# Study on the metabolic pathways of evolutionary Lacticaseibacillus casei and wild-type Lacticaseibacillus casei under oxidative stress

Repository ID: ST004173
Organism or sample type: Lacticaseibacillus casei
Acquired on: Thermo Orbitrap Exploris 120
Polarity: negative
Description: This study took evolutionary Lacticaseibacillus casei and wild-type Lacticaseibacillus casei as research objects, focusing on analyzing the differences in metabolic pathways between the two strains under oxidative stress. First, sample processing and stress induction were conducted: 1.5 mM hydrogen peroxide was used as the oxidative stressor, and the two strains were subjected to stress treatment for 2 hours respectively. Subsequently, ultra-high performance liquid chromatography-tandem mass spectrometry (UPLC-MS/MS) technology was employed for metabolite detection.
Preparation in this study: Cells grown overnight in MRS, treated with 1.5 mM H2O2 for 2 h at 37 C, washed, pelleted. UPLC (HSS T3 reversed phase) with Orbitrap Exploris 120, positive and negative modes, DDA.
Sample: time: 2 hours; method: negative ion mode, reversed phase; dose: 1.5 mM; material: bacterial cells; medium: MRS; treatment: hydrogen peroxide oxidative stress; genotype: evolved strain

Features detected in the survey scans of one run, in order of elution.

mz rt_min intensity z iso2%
115.0400 0.02 5.1e5 - -
75.0087 0.02 3.3e6 - -
72.9931 0.02 8.3e5 - -
91.0036 0.03 1.1e6 - -
99.0087 0.03 4.4e5 - -
113.0244 0.04 6.3e5 - -
122.0248 0.05 4.8e5 - -
91.0036 0.07 9.8e5 - -
115.0401 0.07 5.4e5 - -
146.9386 0.10 3.4e6 - -
96.9601 0.11 7.9e5 - -
72.9931 0.12 7.9e5 - -
96.9601 0.13 7.4e5 - -
102.9488 0.15 9.7e5 - -
115.0401 0.16 5.6e5 - -
112.9993 0.16 5.3e5 - -
72.9931 0.19 7.2e5 - -
112.9859 0.19 6.3e5 - -
91.0037 0.20 1.2e6 - -
96.9601 0.21 8.0e5 - -
146.9386 0.22 3.5e6 - -
72.9931 0.23 6.9e5 - -
100.0040 0.23 4.5e5 - -
112.9993 0.24 5.4e5 - -
102.9488 0.25 9.2e5 - -
117.0194 0.25 7.4e5 - -
115.0401 0.26 5.5e5 - -
102.9488 0.27 9.7e5 - -
100.0040 0.27 4.8e5 - -
75.0088 0.29 3.3e6 - -
72.9931 0.29 7.5e5 - -
102.9488 0.30 9.6e5 - -
96.9601 0.31 7.5e5 - -
91.0037 0.31 1.1e6 - -
112.9993 0.31 5.3e5 - -
102.9488 0.32 8.8e5 - -
91.0037 0.34 1.1e6 - -
72.9931 0.43 6.3e5 1 -
91.0037 0.44 1.1e6 - -
115.0401 0.44 4.5e5 - -
100.0040 0.46 4.4e5 - -
75.0087 0.47 3.3e6 - -
160.8421 0.48 1.5e6 - -
96.9601 0.48 6.4e5 - -
187.8611 0.48 4.6e5 - -
162.8392 0.48 1.4e6 1 34
170.8709 0.49 5.3e5 - -
294.8798 0.50 7.4e5 - -
320.8860 0.50 1.1e6 1 -
275.9062 0.50 7.1e5 - -
113.0244 0.50 5.5e5 - -
306.9065 0.50 5.0e5 - -
312.9168 0.50 4.5e5 - -
148.9498 0.51 1.9e6 1 44
203.0048 0.51 9.2e5 - -
164.9273 0.51 8.2e5 - -
378.9076 0.51 4.8e5 - -
262.9301 0.51 3.3e6 1 61
75.0087 0.51 3.1e6 - -
278.9077 0.51 1.7e6 1 51
392.8879 0.51 1.0e6 - -
376.9102 0.51 6.4e5 - -
500.9199 0.52 2.0e6 - -
114.9888 0.52 1.4e6 1 22
472.9247 0.52 8.5e5 - -
646.8552 0.52 7.2e5 1 45
604.8812 0.52 6.3e5 1 30
630.8777 0.52 5.5e5 1 65
474.9230 0.52 5.1e5 1 -
408.8645 0.52 5.0e5 - -
473.9261 0.52 4.5e5 - -
130.9837 0.52 2.6e6 1 17
548.8517 0.52 2.2e6 1 24
502.9180 0.52 1.4e6 1 22
244.9641 0.52 1.3e6 1 29
501.9210 0.52 1.2e6 - -
618.8603 0.52 1.0e6 1 56
292.9294 0.52 7.5e5 1 -
602.8833 0.52 7.0e5 - -
662.8324 0.52 6.4e5 1 42
488.9024 0.52 6.3e5 1 40
406.9095 0.52 6.2e5 - -
394.8851 0.52 5.9e5 1 28
520.8926 0.52 5.3e5 - -
760.8352 0.52 5.2e5 1 74
504.8798 0.52 5.2e5 1 -
603.8846 0.52 4.7e5 - -
776.8130 0.52 4.6e5 1 58
422.8870 0.52 4.2e5 - -
433.8698 0.53 3.6e6 - -
417.8923 0.53 3.0e6 - -
146.9612 0.53 2.3e6 - -
434.8700 0.53 2.3e6 - -
293.8833 0.53 2.0e6 1 50
305.9087 0.53 1.6e6 - -
547.8504 0.53 1.5e6 - -
563.8276 0.53 1.0e6 1 -
276.9534 0.53 9.6e5 - -
531.8728 0.53 8.3e5 - -
449.8472 0.53 8.2e5 - -
312.9032 0.53 7.5e5 - -
218.9824 0.53 7.2e5 - -
435.8673 0.53 6.8e5 - -
634.8368 0.53 4.5e5 - -
145.9418 0.53 2.6e6 - -
178.9491 0.53 8.7e5 - -
334.8650 0.53 7.1e5 - -
316.1002 0.53 6.3e5 - -
314.9000 0.53 6.1e5 1 57
101.9519 0.53 5.5e5 - -
618.9964 0.53 4.5e5 - -
389.0365 0.54 3.3e6 1 16
503.0171 0.54 2.6e6 1 33
518.9944 0.54 1.7e6 - -
487.0396 0.54 1.5e6 1 -
404.0122 0.54 1.2e6 - -
632.9750 0.54 1.1e6 - -
405.0142 0.54 1.1e6 - -
533.9701 0.54 7.5e5 - -
489.1066 0.54 6.5e5 - -
333.1417 0.54 6.0e5 - -
517.9926 0.54 5.5e5 - -
179.9030 0.54 5.1e5 - -
617.9994 0.54 4.5e5 - -
330.1159 0.54 4.3e5 - -
275.0563 0.54 3.1e6 1 -
290.0316 0.54 2.1e6 - -
202.1198 0.54 2.0e6 1 -
356.9239 0.54 1.8e6 - -
375.1259 0.54 1.6e6 1 -
216.1355 0.54 1.4e6 - -
230.1260 0.54 1.1e6 - -
178.9778 0.54 1.1e6 - -
206.9728 0.54 1.1e6 - -
245.0630 0.54 1.1e6 - -
232.1304 0.54 1.0e6 - -
274.1411 0.54 9.1e5 - -
470.9044 0.54 8.1e5 - -
359.1787 0.54 6.3e5 - -
299.0229 0.54 6.3e5 - -
275.0730 0.54 6.2e5 - -
419.9903 0.54 4.9e5 - -
291.0514 0.54 4.5e5 - -
359.0424 0.54 4.4e5 - -
437.1093 0.54 4.2e5 - -
327.0663 0.55 3.4e6 - -
287.0849 0.55 2.3e6 - -
211.0838 0.55 1.6e6 - -
303.0625 0.55 1.5e6 - -
225.0995 0.55 1.5e6 - -
293.1357 0.55 1.4e6 1 -
343.0435 0.55 1.3e6 - -
340.9463 0.55 1.3e6 - -
161.0933 0.55 1.1e6 - -
457.0244 0.55 1.1e6 - -
246.1461 0.55 1.0e6 - -
323.1461 0.55 7.9e5 - -
239.1152 0.55 7.2e5 - -
222.0373 0.55 6.6e5 - -
217.1195 0.55 4.8e5 - -
378.1882 0.55 4.3e5 - -
364.1724 0.55 4.2e5 - -
310.9309 0.55 2.3e6 - -
355.0722 0.55 1.9e6 - -
463.0416 0.55 1.7e6 - -
395.0537 0.55 1.7e6 - -
411.0308 0.55 1.2e6 - -
423.0598 0.55 1.1e6 - -
257.9191 0.55 1.1e6 - -
371.0494 0.55 1.0e6 - -
439.0360 0.55 9.7e5 - -
264.1468 0.55 8.7e5 - -
531.0283 0.55 8.7e5 - -
284.1229 0.55 6.4e5 - -
309.1670 0.55 6.0e5 - -
231.0631 0.55 5.0e5 - -
378.9167 0.56 2.8e6 - -
229.0807 0.56 1.7e6 - -
446.9044 0.56 1.4e6 - -
430.9286 0.56 1.4e6 - -
514.8917 0.56 1.2e6 - -
479.0174 0.56 1.1e6 - -
394.8913 0.56 9.8e5 - -
393.8940 0.56 9.7e5 - -
547.0052 0.56 9.3e5 - -
462.8789 0.56 8.6e5 - -
102.9569 0.56 8.4e5 - -
270.1074 0.56 8.2e5 - -
507.0234 0.56 7.8e5 - -
369.1982 0.56 7.6e5 - -
325.9065 0.56 7.5e5 - -
498.9162 0.56 7.4e5 - -
361.1230 0.56 7.0e5 - -
491.0476 0.56 6.5e5 - -
297.0681 0.56 6.2e5 - -
122.0248 0.56 4.8e5 - -
326.9041 0.56 4.4e5 - -
350.1558 0.56 4.4e5 - -
443.1265 0.56 1.8e6 1 -
530.8666 0.56 8.0e5 - -
